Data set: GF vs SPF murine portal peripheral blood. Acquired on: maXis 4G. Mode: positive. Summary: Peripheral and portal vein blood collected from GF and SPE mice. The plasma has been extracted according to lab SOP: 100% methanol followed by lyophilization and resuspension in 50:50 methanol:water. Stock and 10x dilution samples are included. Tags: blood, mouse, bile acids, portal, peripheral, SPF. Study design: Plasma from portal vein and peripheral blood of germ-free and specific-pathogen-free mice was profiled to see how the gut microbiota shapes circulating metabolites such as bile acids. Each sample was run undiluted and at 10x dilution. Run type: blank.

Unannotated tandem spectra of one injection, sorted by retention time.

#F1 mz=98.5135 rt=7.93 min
78.000 14.4, 82.997 2.3, 86.007 4.4, 87.005 100.0, 88.006 2.5, 89.940 1.3, 90.948 1.7, 95.013 4.3, 96.010 86.0, 97.010 6.2

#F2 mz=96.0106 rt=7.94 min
77.001 19.2, 78.000 16.6, 86.006 15.7, 87.005 56.3, 93.000 75.1, 96.010 100.0

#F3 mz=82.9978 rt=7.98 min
78.002 100.0, 78.578 86.8

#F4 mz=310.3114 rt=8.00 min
81.072 12.5, 85.103 15.6, 86.061 14.9, 97.103 27.7, 100.078 17.8, 128.110 12.3, 137.132 22.6, 139.117 12.7, 141.960 16.7, 147.123 11.2, 156.140 24.2, 159.973 14.3, 246.969 10.8, 269.985 10.8, 275.281 33.0, 287.042 11.0, 287.059 11.2, 289.151 12.5, 293.210 13.0, 293.283 19.6, 294.293 11.4, 310.310 100.0

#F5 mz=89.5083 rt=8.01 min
78.000 15.5, 82.998 3.5, 86.009 3.7, 87.005 100.0, 88.006 2.4

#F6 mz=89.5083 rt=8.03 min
78.000 16.3, 82.998 3.1, 86.007 2.8, 87.005 100.0, 88.008 1.5

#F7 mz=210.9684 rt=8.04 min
89.062 18.6, 93.073 19.7, 113.964 38.3, 128.984 31.8, 129.935 18.6, 131.932 37.9, 141.039 17.4, 142.173 16.3, 150.937 61.0, 151.938 39.0, 152.936 23.9, 153.979 16.7, 165.126 19.3, 168.945 100.0, 170.964 15.9, 172.994 16.3, 173.024 21.2, 175.000 20.1, 178.111 19.3, 180.928 15.9, 181.064 20.1, 210.971 37.1

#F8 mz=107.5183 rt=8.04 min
75.012 7.6, 77.002 20.7, 77.998 20.1, 79.057 12.7, 84.015 17.3, 84.047 6.1, 86.008 100.0, 87.006 51.4, 88.910 5.9, 88.931 7.2, 88.954 6.8, 89.966 6.1, 90.895 7.6, 93.023 52.4, 95.014 18.8, 96.011 30.2, 98.016 9.9, 99.952 5.9, 102.015 12.7, 104.017 10.8, 105.032 8.5

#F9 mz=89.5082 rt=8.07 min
78.000 15.2, 79.001 1.4, 82.998 5.6, 86.008 6.6, 87.005 100.0, 88.005 2.2

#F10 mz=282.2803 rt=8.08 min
85.031 25.1, 95.087 46.2, 109.103 32.7, 111.083 34.7, 121.102 32.7, 138.044 24.1, 143.146 24.1, 150.046 26.1, 162.964 24.1, 179.067 21.1, 205.193 59.3, 214.079 21.6, 216.000 23.1, 216.143 20.1, 220.996 28.1, 225.218 29.2, 241.220 20.1, 243.136 28.1, 253.900 22.6, 262.130 21.6, 265.248 35.2, 282.278 100.0

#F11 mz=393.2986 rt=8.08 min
135.117 14.1, 143.074 10.1, 182.943 11.5, 196.951 10.6, 209.123 9.9, 261.876 9.4, 281.249 9.2, 281.989 9.2, 288.140 9.7, 304.205 9.9, 305.165 19.1, 311.165 12.7, 317.941 12.0, 327.151 9.2, 333.155 11.1, 347.189 22.8, 351.172 15.9, 366.041 10.4, 378.168 11.3, 379.313 38.9, 391.230 10.4, 393.297 100.0

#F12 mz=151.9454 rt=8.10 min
82.980 36.0, 84.013 49.0, 90.904 57.0, 92.902 82.0, 95.903 33.0, 107.934 86.0, 107.960 66.0, 109.065 40.0, 109.959 37.0, 110.944 39.0, 113.963 100.0, 120.972 47.0, 123.094 39.0, 123.993 36.0, 124.018 85.0, 125.040 41.0, 125.056 42.0, 130.003 38.0, 131.004 41.0, 134.049 33.0, 142.971 38.0, 151.943 47.0

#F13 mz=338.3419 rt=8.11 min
87.080 8.1, 93.074 8.1, 111.118 18.6, 128.107 11.2, 133.100 11.4, 135.117 17.9, 142.126 12.1, 160.965 11.9, 166.942 8.6, 177.127 22.4, 185.105 8.8, 198.188 17.6, 268.260 13.1, 274.860 9.1, 290.884 17.8, 292.883 11.2, 296.036 8.3, 314.879 16.0, 318.072 9.5, 321.314 29.7, 322.316 10.2, 338.342 100.0

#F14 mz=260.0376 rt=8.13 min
112.968 14.3, 115.054 16.8, 131.965 14.0, 164.984 18.0, 184.991 16.5, 206.990 18.5, 208.989 34.3, 214.981 13.5, 222.968 24.6, 223.003 28.3, 223.049 37.4, 226.998 26.6, 234.968 25.6, 235.999 23.8, 237.026 23.3, 237.954 17.8, 241.016 18.0, 251.008 17.0, 253.003 20.6, 255.031 35.6, 258.278 80.2, 260.039 100.0

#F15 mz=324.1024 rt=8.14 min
117.070 5.5, 145.107 4.6, 159.972 5.1, 163.077 5.2, 164.086 6.0, 177.130 6.6, 199.030 5.2, 205.123 6.4, 219.024 6.1, 229.018 7.5, 257.061 4.7, 264.101 4.6, 267.049 7.8, 271.037 12.4, 288.059 8.8, 301.086 100.0, 302.095 6.0, 303.084 36.2, 304.085 5.8, 311.085 11.6, 313.082 14.9, 324.102 62.6

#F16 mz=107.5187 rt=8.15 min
77.999 23.1, 80.945 8.6, 82.001 13.1, 86.008 100.0, 87.005 48.9, 88.934 9.7, 88.955 17.1, 89.013 6.0, 89.964 13.1, 90.904 3.1, 92.010 12.3, 93.022 78.6, 94.016 6.6, 94.044 12.6, 95.012 77.7, 96.011 94.6, 98.942 5.4, 99.015 20.6, 102.048 4.6, 105.017 20.6, 105.994 9.4

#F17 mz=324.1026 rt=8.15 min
132.963 22.7, 135.117 18.0, 146.986 16.1, 149.058 17.3, 177.126 20.8, 181.087 17.3, 200.806 17.3, 201.182 16.1, 207.010 16.5, 210.973 16.1, 256.041 23.5, 260.069 18.4, 272.880 17.3, 279.958 19.6, 285.277 19.2, 300.192 16.5, 301.089 100.0, 302.086 19.2, 303.084 59.6, 311.085 35.3, 322.136 15.7, 324.106 65.9

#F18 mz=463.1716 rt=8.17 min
107.086 19.7, 130.930 26.0, 243.131 24.4, 254.972 19.3, 256.109 18.1, 261.195 17.3, 268.993 36.2, 272.985 18.1, 295.036 19.7, 297.137 19.7, 321.012 19.3, 341.058 22.8, 368.077 18.5, 375.158 18.5, 409.136 20.5, 422.690 20.5, 440.159 39.4, 440.484 18.5, 441.151 24.4, 442.157 20.5, 458.171 100.0, 461.329 22.0

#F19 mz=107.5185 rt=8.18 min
77.003 18.3, 78.001 18.7, 80.940 13.4, 81.999 6.5, 83.979 6.5, 84.018 24.4, 84.068 10.2, 86.008 100.0, 86.951 6.7, 87.006 92.5, 87.084 10.4, 88.934 7.1, 88.954 14.6, 88.977 5.5, 93.021 70.8, 95.013 41.5, 96.011 66.7, 97.952 7.3, 97.993 6.7, 99.012 6.3, 104.017 6.3, 105.015 19.1

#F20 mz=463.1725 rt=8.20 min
99.046 27.6, 149.015 26.2, 151.008 21.0, 166.979 26.6, 171.011 25.2, 173.134 23.8, 180.955 29.4, 183.107 24.8, 268.990 22.4, 277.045 21.5, 319.180 21.5, 335.127 20.6, 339.185 21.5, 381.203 25.2, 383.094 27.1, 397.007 24.3, 419.083 46.7, 440.149 73.4, 441.161 22.4, 458.167 100.0, 459.166 41.6, 460.179 22.0

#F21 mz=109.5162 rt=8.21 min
77.003 2.1, 78.000 19.5, 82.997 6.6, 86.008 6.7, 87.005 100.0, 88.005 1.2, 90.947 2.0, 95.013 5.4, 96.011 49.4, 98.017 1.3, 99.014 7.4, 99.949 3.1, 105.016 7.9

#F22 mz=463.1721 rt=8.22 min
191.014 22.2, 194.944 22.2, 209.083 19.5, 239.008 15.2, 268.987 16.6, 319.828 15.6, 328.162 15.2, 352.187 15.9, 373.447 15.9, 375.211 20.5, 378.763 18.9, 400.203 18.2, 417.155 15.9, 419.085 38.7, 435.153 25.2, 436.152 23.2, 440.151 56.9, 441.163 33.8, 456.172 15.2, 458.169 100.0, 459.176 46.4, 460.164 20.9

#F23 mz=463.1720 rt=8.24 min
147.009 24.3, 155.107 48.1, 158.995 21.4, 252.996 29.5, 291.232 21.4, 299.063 24.3, 301.169 37.6, 326.401 23.3, 373.021 24.3, 385.097 30.0, 395.154 24.8, 397.115 25.2, 397.197 29.5, 404.068 23.3, 418.775 21.4, 421.095 43.8, 422.139 41.9, 440.151 72.9, 450.493 22.9, 458.167 100.0, 459.167 36.2, 461.284 24.8

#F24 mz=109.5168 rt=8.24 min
77.002 1.4, 78.000 16.9, 81.938 1.4, 82.998 5.1, 86.007 7.0, 87.005 100.0, 88.006 1.4, 90.948 1.6, 95.014 4.1, 96.011 59.5, 99.015 7.6, 99.949 2.7, 105.016 7.0

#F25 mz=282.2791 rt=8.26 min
81.070 27.7, 100.970 15.1, 111.117 28.0, 124.113 27.7, 125.097 30.3, 133.106 20.8, 149.130 39.4, 162.990 15.5, 167.969 15.9, 168.993 18.2, 175.025 15.1, 190.003 15.5, 195.176 17.4, 212.859 16.7, 234.933 18.9, 240.233 14.8, 243.138 25.8, 247.169 29.5, 247.246 16.3, 263.237 36.0, 272.210 19.3, 282.278 100.0

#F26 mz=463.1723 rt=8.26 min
85.030 19.1, 108.043 26.5, 115.961 18.3, 170.993 18.3, 183.148 17.5, 196.988 27.6, 254.049 17.9, 254.974 24.5, 265.942 19.5, 312.921 20.2, 384.094 17.1, 400.199 19.5, 423.147 29.6, 424.965 17.9, 435.159 21.4, 438.165 17.9, 440.157 75.9, 441.149 53.7, 442.108 17.5, 458.171 100.0, 460.174 24.9, 461.326 22.6

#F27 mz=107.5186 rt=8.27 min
74.976 12.2, 77.002 31.4, 80.929 18.8, 82.981 13.5, 82.998 16.3, 84.016 19.2, 86.008 100.0, 87.005 96.7, 88.001 18.0, 88.931 15.5, 90.896 10.6, 93.022 64.9, 95.012 65.3, 96.011 84.5, 97.001 10.6, 97.956 11.0, 98.949 17.1, 99.012 22.4, 100.061 8.6, 101.016 18.8, 105.015 20.4

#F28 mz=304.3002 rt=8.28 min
91.056 18.1, 125.037 4.5, 163.118 6.9, 166.944 5.6, 185.073 4.3, 204.804 5.3, 207.877 5.6, 211.101 3.9, 212.238 20.7, 213.241 6.5, 216.911 3.9, 232.087 4.2, 235.066 7.4, 241.213 4.3, 251.120 4.7, 261.966 6.0, 265.254 4.7, 272.887 4.6, 280.857 7.3, 280.908 3.9, 289.944 4.1, 304.300 100.0

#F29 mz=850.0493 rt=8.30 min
115.960 14.8, 164.119 9.3, 209.114 8.8, 223.084 16.5, 245.935 14.8, 259.987 8.1, 278.111 8.6, 317.938 14.6, 351.283 8.4, 352.875 10.3, 450.860 8.4, 495.273 8.1, 563.965 8.2, 609.034 8.6, 632.101 8.4, 654.749 9.7, 675.989 14.8, 737.640 8.2, 765.974 8.2, 807.995 100.0, 809.008 13.7, 850.047 21.6

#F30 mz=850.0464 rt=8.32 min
111.077 9.0, 114.962 9.6, 117.088 8.6, 182.043 8.6, 222.991 9.0, 268.844 10.5, 299.934 11.1, 302.174 9.6, 462.443 9.4, 483.130 11.1, 509.369 10.3, 551.018 9.6, 594.291 10.0, 595.915 8.8, 675.983 17.8, 677.758 14.6, 684.077 9.6, 702.011 9.0, 726.798 8.8, 731.450 9.4, 808.008 100.0, 808.983 15.9

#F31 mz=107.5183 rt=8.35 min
75.012 9.1, 77.002 40.6, 78.001 40.6, 79.944 4.1, 80.940 10.5, 81.943 6.3, 84.017 9.3, 85.019 6.9, 86.007 96.8, 87.005 100.0, 88.932 15.4, 90.904 5.1, 91.063 7.5, 93.022 24.3, 95.012 49.7, 95.080 3.9, 96.010 45.0, 97.954 8.9, 104.023 8.5, 105.014 12.0

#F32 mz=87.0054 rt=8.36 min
78.001 5.1, 84.017 5.6, 87.006 100.0

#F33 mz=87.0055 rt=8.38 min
75.012 18.3, 77.003 20.1, 81.941 9.2, 82.000 18.3, 82.980 12.2, 84.021 21.8, 85.008 34.1, 87.005 100.0

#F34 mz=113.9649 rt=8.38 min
81.998 2.2, 82.986 1.2, 90.004 1.5, 90.949 28.1, 91.003 6.1, 91.949 1.2, 92.000 3.6, 93.001 1.4, 95.017 1.4, 97.047 1.1, 97.971 1.3, 98.010 0.9, 98.992 1.0, 99.009 1.2, 99.997 1.0, 100.944 10.2, 101.005 1.0, 102.008 1.0, 102.955 2.1, 103.011 0.9, 108.959 4.4, 113.965 100.0

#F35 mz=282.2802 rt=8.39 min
81.069 48.8, 95.086 37.8, 109.102 37.2, 111.081 28.5, 114.097 32.0, 125.061 24.4, 127.115 25.6, 129.996 25.6, 133.965 25.0, 135.120 53.5, 150.992 25.6, 159.969 26.7, 174.984 29.7, 185.011 24.4, 199.997 44.8, 216.981 29.7, 220.974 25.0, 240.240 34.9, 254.984 29.7, 265.255 55.2, 277.972 26.2, 282.278 100.0

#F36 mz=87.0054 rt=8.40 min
75.012 3.7, 77.002 11.5, 79.942 4.6, 84.015 9.5, 87.006 100.0

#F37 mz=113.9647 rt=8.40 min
84.947 0.9, 88.993 1.1, 90.003 0.9, 90.949 36.5, 91.002 9.9, 92.002 1.8, 94.943 0.9, 97.969 1.5, 99.023 1.0, 99.987 1.0, 100.007 3.1, 100.027 0.9, 100.945 10.3, 101.005 3.4, 102.953 0.9, 104.010 1.4, 106.983 1.2, 107.976 1.0, 108.961 3.6, 109.012 1.0, 109.033 1.1, 113.964 100.0

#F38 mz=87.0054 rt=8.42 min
75.010 11.9, 77.003 20.9, 80.013 6.9, 84.015 9.2, 87.006 100.0

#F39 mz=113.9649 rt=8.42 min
79.055 0.9, 81.998 1.5, 87.007 1.0, 88.910 0.9, 89.941 0.9, 89.965 2.5, 90.949 40.6, 91.003 10.4, 91.965 1.0, 92.000 3.3, 99.007 1.1, 100.007 6.1, 100.944 7.8, 101.007 1.2, 102.011 1.2, 103.013 1.0, 104.008 1.9, 106.015 1.3, 108.012 0.9, 108.959 5.2, 112.026 1.1, 113.965 100.0

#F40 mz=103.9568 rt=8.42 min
81.017 82.3, 90.021 100.0, 92.000 92.0, 93.021 30.1, 96.011 31.9, 98.026 39.8, 103.955 35.4

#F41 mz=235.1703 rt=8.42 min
116.963 18.2, 128.965 8.1, 148.990 19.9, 152.934 9.2, 154.934 19.2, 164.984 41.8, 165.987 11.8, 167.025 7.7, 169.949 8.9, 170.943 19.6, 172.949 19.0, 175.042 6.3, 179.107 14.8, 187.885 6.8, 190.960 8.9, 192.981 55.2, 193.953 5.9, 195.017 9.1, 195.976 7.1, 210.897 9.9, 210.955 6.5, 235.169 100.0

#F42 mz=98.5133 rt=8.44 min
77.001 1.7, 78.000 14.6, 82.998 2.6, 86.009 2.2, 87.005 100.0, 88.005 5.5, 90.948 2.9, 95.013 5.3, 96.011 69.3, 97.009 3.0

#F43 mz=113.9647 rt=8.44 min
81.996 0.7, 84.017 0.9, 85.066 0.9, 85.944 1.0, 89.964 2.8, 90.003 1.1, 90.949 29.0, 91.002 5.0, 91.948 1.2, 92.000 0.9, 97.036 1.0, 97.970 1.5, 99.008 1.0, 100.010 2.2, 100.943 7.5, 102.012 1.6, 104.011 0.9, 105.935 0.8, 107.976 0.8, 108.959 5.9, 111.016 1.2, 113.965 100.0

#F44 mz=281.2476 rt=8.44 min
83.087 76.6, 95.085 40.4, 113.059 47.5, 121.100 31.2, 123.081 31.2, 133.102 48.9, 149.142 39.0, 154.972 29.8, 155.146 40.4, 157.124 30.5, 163.146 29.1, 170.914 31.2, 179.948 29.8, 186.994 34.0, 197.051 29.8, 199.148 34.7, 223.210 34.0, 247.247 38.3, 265.268 45.4, 276.103 29.8, 279.106 34.0, 281.246 100.0

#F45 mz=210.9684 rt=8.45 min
84.962 15.8, 85.105 11.4, 113.967 20.5, 123.023 12.0, 137.095 13.5, 138.990 11.7, 147.946 29.3, 150.939 67.3, 152.934 24.2, 160.991 11.7, 161.951 15.1, 166.096 12.2, 168.947 100.0, 170.944 14.6, 171.030 10.9, 176.057 13.0, 186.959 17.9, 187.071 11.7, 193.008 11.2, 195.127 14.3, 198.123 11.4, 201.044 13.5

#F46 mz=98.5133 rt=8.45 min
78.000 14.3, 82.997 4.0, 86.011 2.7, 87.006 100.0, 88.006 6.4, 90.948 1.4, 95.013 4.6, 96.010 74.8, 97.011 10.5

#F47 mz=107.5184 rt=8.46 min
76.898 2.4, 77.004 7.9, 78.000 11.1, 84.016 17.7, 86.008 100.0, 87.006 61.9, 87.059 7.2, 88.933 12.5, 88.953 15.4, 90.889 4.4, 90.905 8.7, 92.938 1.7, 93.022 43.0, 95.014 24.4, 96.011 55.8, 98.019 7.9, 104.021 23.6, 106.008 5.5

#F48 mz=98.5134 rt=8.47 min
78.000 12.3, 79.002 1.6, 82.995 1.5, 86.008 4.5, 87.005 99.1, 88.006 2.2, 89.966 1.0, 95.012 2.4, 96.011 100.0, 97.011 9.7

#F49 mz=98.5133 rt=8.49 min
78.001 17.5, 82.998 1.1, 86.009 2.3, 87.005 100.0, 88.007 3.8, 90.951 2.3, 95.013 2.1, 96.011 77.0, 97.010 8.0

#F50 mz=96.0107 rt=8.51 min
74.978 10.2, 77.999 14.1, 83.995 25.7, 86.009 25.2, 86.944 18.4, 87.005 33.0, 88.089 5.3, 91.999 20.9, 92.999 100.0, 94.010 19.9, 96.010 51.0

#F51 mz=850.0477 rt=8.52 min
93.073 7.7, 115.959 12.5, 157.012 7.5, 166.091 9.7, 174.999 8.4, 204.875 8.1, 248.919 16.1, 249.022 8.2, 260.172 7.7, 277.232 8.9, 384.239 8.8, 398.181 10.2, 517.114 8.1, 524.628 8.6, 543.956 7.9, 544.888 12.3, 647.194 8.6, 688.652 7.7, 783.421 7.5, 808.004 100.0, 809.000 25.9, 847.515 7.5

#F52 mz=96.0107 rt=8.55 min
77.000 11.2, 87.006 58.8, 93.000 22.6, 96.011 100.0

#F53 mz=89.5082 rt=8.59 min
78.000 13.1, 82.998 2.8, 86.008 4.4, 87.005 100.0, 88.007 1.5

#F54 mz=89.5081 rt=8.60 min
77.002 1.1, 78.000 16.9, 82.998 5.0, 86.008 4.1, 87.005 100.0, 88.006 2.9

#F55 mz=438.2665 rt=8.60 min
123.081 9.5, 127.978 8.8, 167.983 9.3, 194.069 9.0, 240.913 9.5, 260.981 7.9, 291.086 7.1, 292.090 13.7, 305.112 7.1, 307.112 20.6, 337.205 7.4, 360.132 7.4, 408.242 8.4, 408.273 9.5, 410.276 100.0, 411.277 19.3, 414.170 20.4, 415.175 7.4, 416.184 8.8, 418.205 19.4, 420.679 8.3, 438.266 60.0

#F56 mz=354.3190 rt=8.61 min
77.008 35.3, 117.075 26.0, 119.090 21.3, 121.067 22.1, 131.087 34.5, 137.095 22.1, 166.953 26.4, 172.990 26.0, 184.947 47.7, 190.878 22.1, 223.088 23.8, 253.300 20.0, 268.124 20.8, 281.941 20.4, 285.117 20.4, 306.158 21.3, 312.329 53.6, 313.290 45.5, 331.305 100.0, 332.306 48.5, 338.340 37.5, 354.317 73.6

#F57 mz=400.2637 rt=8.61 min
83.052 5.1, 109.108 5.5, 115.961 19.1, 133.971 15.3, 161.997 4.5, 218.060 4.2, 267.942 4.1, 296.933 4.7, 315.988 4.4, 338.343 7.1, 339.349 11.1, 346.992 11.6, 356.994 10.9, 359.099 4.9, 366.997 11.2, 376.999 8.0, 380.316 5.8, 381.315 9.8, 382.259 4.0, 384.253 8.0, 398.326 10.6, 400.265 100.0

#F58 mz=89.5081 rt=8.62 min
77.002 1.2, 78.000 13.9, 82.998 3.4, 86.008 3.5, 87.006 100.0, 88.007 2.4

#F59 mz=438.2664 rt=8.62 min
100.075 6.6, 116.968 6.8, 133.971 9.2, 137.107 5.7, 180.092 6.0, 202.018 5.7, 202.104 6.3, 207.031 7.0, 279.078 6.6, 386.215 9.5, 401.131 6.1, 408.281 17.0, 410.272 100.0, 411.273 29.9, 414.169 6.6, 415.204 6.0, 416.320 6.5, 416.678 6.8, 418.198 5.7, 429.491 5.7, 436.233 6.9, 438.268 49.7

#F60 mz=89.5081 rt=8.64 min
78.000 15.6, 81.938 1.3, 82.998 3.5, 86.007 6.3, 87.005 100.0, 88.005 1.3

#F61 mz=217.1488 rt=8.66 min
83.086 14.6, 97.099 12.4, 108.959 56.3, 112.025 14.0, 113.966 12.7, 115.922 13.0, 128.963 16.7, 133.928 100.0, 134.930 23.8, 147.960 23.0, 149.019 13.5, 151.938 45.0, 152.942 22.0, 153.937 22.8, 169.951 16.7, 174.952 14.6, 177.115 13.2, 188.002 27.5, 193.096 17.7, 194.958 18.5, 206.146 22.8, 215.146 38.1

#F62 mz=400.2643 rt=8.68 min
115.961 6.0, 125.099 3.6, 133.972 3.3, 142.125 3.8, 214.066 3.7, 271.156 6.6, 299.153 3.1, 321.311 5.6, 338.343 39.2, 339.345 8.4, 346.993 4.2, 354.927 3.3, 357.000 8.0, 367.000 6.1, 367.783 2.9, 375.165 6.3, 377.002 14.3, 380.318 4.9, 382.251 10.3, 383.268 3.6, 387.007 2.9, 400.263 100.0

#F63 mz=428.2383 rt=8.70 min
81.070 3.2, 143.107 6.5, 166.948 3.8, 215.175 3.7, 231.087 3.4, 234.904 3.8, 256.897 3.6, 277.954 3.5, 279.140 3.6, 311.300 4.4, 324.329 4.1, 351.784 4.1, 352.850 3.5, 355.154 3.9, 394.262 3.8, 404.222 4.4, 408.248 3.9, 410.273 11.1, 411.279 6.2, 413.219 4.2, 426.245 3.9, 428.239 100.0
